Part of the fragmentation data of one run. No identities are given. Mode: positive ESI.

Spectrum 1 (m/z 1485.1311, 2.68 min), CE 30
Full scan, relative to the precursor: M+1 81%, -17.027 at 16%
184.0734:100 125.0001:5

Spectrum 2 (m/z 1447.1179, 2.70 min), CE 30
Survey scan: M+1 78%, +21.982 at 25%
1396.1959:3 1380.3600:3 1099.6011:3 963.8093:4 904.1407:4 825.9761:4 744.5479:4 184.0734:100 124.9999:4

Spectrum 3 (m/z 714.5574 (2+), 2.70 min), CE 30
1175.1453:16 956.9426:17 919.2205:19 849.5319:27 574.4856:20 573.4911:100 520.5049:22 502.4976:25 481.7245:14 386.0962:15 300.9338:12 184.0736:58 146.8795:13 137.0085:16 134.8882:13 134.0142:14

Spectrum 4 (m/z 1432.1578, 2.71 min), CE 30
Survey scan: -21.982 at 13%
185.0767:5 184.0735:100 125.0005:6

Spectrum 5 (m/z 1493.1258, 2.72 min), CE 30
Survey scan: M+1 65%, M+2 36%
184.0734:100 125.0004:4

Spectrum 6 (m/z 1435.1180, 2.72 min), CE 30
185.0771:7 184.0735:100 125.0002:4

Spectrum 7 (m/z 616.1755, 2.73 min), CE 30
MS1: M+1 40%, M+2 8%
616.1788:100 557.1628:53 352.9054:10 199.2151:9

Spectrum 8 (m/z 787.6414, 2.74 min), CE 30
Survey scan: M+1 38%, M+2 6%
781.5101:6 363.4305:6 209.1309:6 186.0779:12 185.0770:17 184.0735:100 181.1860:5 86.0969:8 72.0484:4

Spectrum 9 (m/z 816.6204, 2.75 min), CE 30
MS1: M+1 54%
184.0734:100 86.0972:5

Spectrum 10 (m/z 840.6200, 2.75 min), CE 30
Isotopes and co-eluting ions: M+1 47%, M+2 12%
655.5701:7 184.0734:100 125.0002:3 86.0972:6

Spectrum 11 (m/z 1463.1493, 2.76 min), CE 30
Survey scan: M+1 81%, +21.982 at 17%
184.0734:100 125.0002:4

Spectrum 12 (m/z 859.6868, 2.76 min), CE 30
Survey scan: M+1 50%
184.0734:100 86.0970:4

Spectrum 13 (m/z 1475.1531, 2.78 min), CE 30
185.0770:8 184.0734:100 125.0001:4

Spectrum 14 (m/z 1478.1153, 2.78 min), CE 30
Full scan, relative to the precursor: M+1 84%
1220.9156:3 1103.6591:3 956.1378:3 548.2899:4 327.2372:3 185.0771:8 184.0733:100 125.0006:6

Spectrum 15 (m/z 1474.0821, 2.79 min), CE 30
758.5653:5 184.0735:100 125.0002:4

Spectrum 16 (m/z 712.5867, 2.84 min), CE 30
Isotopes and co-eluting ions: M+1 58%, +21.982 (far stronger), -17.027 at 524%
661.5859:26 367.3355:100 307.7909:23 213.9476:22 111.1181:17 59.0075:15 54.0213:17

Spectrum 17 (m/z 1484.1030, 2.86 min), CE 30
760.5865:6 184.0735:100 125.0001:4

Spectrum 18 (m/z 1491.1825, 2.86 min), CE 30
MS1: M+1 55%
184.0735:100 125.0004:5

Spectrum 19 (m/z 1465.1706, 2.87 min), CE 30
592.4122:6 517.5295:6 184.0737:100 116.1650:5

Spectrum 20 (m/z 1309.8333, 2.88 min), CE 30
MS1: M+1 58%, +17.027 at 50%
1124.0056:11 956.1337:11 775.7598:10 663.4648:10 602.5853:41 586.8891:9 280.2656:14 264.2686:37 262.2528:100 236.2371:14 204.0877:39 186.0773:9 182.1889:8 138.0546:15 126.0549:29

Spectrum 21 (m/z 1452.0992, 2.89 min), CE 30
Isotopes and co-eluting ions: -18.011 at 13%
359.1158:4 258.8651:3 185.0768:7 184.0735:100 125.0009:4 120.8762:3

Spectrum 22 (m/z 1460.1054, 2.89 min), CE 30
577.5171:12 541.9524:11 346.9589:9 268.3383:8 201.8794:8 188.9223:8 184.0734:100

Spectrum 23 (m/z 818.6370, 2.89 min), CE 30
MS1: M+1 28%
325.0717:4 247.7486:3 227.1422:3 184.0735:100 125.0000:5 95.9877:3 86.0973:6 75.0194:3

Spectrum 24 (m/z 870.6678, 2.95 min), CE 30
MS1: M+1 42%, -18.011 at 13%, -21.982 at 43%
745.7310:5 595.9860:5 505.0529:4 460.2303:5 184.0734:100 174.1925:4 142.8513:3 116.8369:4 86.0972:5

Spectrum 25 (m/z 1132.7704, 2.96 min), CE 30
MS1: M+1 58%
584.1023:44 562.4163:49 493.2397:49 264.2684:86 262.2517:100 91.0985:46 86.0974:41

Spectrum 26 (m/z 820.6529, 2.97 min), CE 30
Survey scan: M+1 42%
184.0735:100 86.0973:8

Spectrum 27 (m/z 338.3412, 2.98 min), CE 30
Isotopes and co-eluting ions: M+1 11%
338.3404:100 303.3037:23 295.7922:26 111.1173:32 107.0859:25 97.1018:63 95.0867:20 92.8998:21 83.0863:47 81.0706:52 71.0866:19 69.0707:44 57.0709:30 55.0551:18

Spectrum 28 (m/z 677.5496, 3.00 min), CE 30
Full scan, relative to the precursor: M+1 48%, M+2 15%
383.3311:100 81.0707:5

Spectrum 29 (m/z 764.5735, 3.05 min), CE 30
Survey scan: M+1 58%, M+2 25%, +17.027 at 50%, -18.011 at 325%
184.0735:8 102.1282:100 60.0816:4

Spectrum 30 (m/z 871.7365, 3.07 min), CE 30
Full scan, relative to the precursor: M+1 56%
184.0734:100 86.0973:5

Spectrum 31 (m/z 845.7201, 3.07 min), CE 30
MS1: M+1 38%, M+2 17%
184.0735:100 86.0970:6

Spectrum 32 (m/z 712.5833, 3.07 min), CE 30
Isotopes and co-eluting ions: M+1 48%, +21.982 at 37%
459.4070:29 412.6987:33 369.3513:100 280.9525:26 147.1168:40 130.0662:25 109.1019:47 95.0863:50 78.9425:27

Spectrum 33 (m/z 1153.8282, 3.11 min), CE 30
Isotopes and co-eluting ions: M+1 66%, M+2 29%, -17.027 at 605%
632.6331:23 614.6197:8 602.6176:3 588.5479:3 368.3878:3 282.2783:13 264.2685:100 252.2680:9

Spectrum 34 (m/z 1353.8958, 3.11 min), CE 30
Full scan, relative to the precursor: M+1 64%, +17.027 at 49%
1349.9108:10 950.7156:7 646.6486:26 628.6356:11 488.5945:8 282.2788:14 278.2836:41 264.2684:100 252.2680:12 245.7680:7 204.0869:38 186.0766:13 184.0735:14 178.1642:7 144.0658:13 138.0544:10 126.9069:6 126.0550:30

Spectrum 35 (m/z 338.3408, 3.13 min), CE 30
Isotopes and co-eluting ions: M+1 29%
338.3414:100 321.3118:41 307.7885:28 303.3054:31 137.9802:28 135.1169:29 123.1164:28 114.0917:37 109.1013:41 107.0855:25 106.8667:23 97.9197:24 97.1017:69 95.0861:57 85.1021:32 83.0863:74 81.0705:37 71.0862:28 69.0707:60 57.0708:69 55.8916:20 51.0167:19

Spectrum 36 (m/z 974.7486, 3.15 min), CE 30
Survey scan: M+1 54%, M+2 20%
846.6805:3 795.6008:3 632.6286:10 628.3033:3 282.2784:13 264.2971:4 264.2686:100 252.2678:10 73.1055:3

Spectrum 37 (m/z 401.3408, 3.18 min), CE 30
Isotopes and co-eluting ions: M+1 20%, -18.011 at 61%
401.3407:100 194.2023:13 171.0739:13 87.0190:12

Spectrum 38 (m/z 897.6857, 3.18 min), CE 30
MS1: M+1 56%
778.5890:46 627.7565:40 514.6859:38 475.4453:33 394.7884:34 305.3369:37 251.7923:31 184.0734:100 156.0616:30 116.9376:32 86.0972:30 85.8642:29

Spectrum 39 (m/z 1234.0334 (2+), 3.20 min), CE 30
1538.6364:14 858.3100:13 837.6840:23 822.2074:13 778.6103:27 655.6123:12 654.6192:30 362.6870:10 255.4052:8 184.0733:100 172.1921:8

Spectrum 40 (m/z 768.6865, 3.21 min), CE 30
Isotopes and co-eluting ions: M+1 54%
88.1128:100

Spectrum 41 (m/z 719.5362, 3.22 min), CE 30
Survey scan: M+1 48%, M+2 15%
719.5332:100 623.3130:40 578.5182:42 476.4540:32 441.9728:41 185.9698:35 73.0808:26 59.0614:30

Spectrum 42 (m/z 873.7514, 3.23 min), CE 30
720.1816:10 612.2487:9 526.4076:10 514.8167:9 250.1882:8 245.9763:9 184.0732:100 175.1350:7

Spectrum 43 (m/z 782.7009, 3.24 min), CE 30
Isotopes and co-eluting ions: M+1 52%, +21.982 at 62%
184.0732:11 102.1283:100 60.0816:4

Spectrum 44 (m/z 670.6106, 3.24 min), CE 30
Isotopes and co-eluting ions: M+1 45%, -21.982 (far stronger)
670.6099:100 339.2891:5 328.0769:3 317.8962:3 174.1798:3 100.0861:2 88.1174:2

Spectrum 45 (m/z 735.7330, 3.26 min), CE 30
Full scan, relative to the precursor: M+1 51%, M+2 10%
531.3181:3 215.3653:3 184.0736:9 91.5563:5 91.5506:5 88.1129:100

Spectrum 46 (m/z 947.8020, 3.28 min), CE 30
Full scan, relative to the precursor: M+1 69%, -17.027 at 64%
393.8616:88 345.6563:95 268.7893:100 137.9670:91 88.1128:98 71.0865:85 68.9703:93

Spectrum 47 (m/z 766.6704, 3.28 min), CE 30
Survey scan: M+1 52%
88.1128:100

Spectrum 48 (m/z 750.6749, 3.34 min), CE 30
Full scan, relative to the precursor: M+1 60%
88.1127:100

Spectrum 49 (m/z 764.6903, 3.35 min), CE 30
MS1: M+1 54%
102.1282:100 60.0818:4

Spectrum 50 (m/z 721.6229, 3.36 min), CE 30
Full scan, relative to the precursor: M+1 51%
59.0614:100

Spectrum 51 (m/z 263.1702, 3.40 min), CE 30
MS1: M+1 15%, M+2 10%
179.0763:90 179.0523:11 161.0657:100 161.0413:25 143.0558:9 137.0295:51 119.0193:100 101.0089:20 73.9006:5

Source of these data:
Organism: Homo sapiens
MS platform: Thermo Q Exactive Orbitrap
Study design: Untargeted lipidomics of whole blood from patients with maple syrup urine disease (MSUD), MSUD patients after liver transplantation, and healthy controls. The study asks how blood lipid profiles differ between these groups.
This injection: extract: methanol; clinical group: healthy control; method: reversed-phase C18, positive mode; material: whole blood; disease state: Healthy control
Title: Untargeted lipidomics characterization of blood samples from patients with maple syrup urine disease (MSUD) in comparison to healthy controls
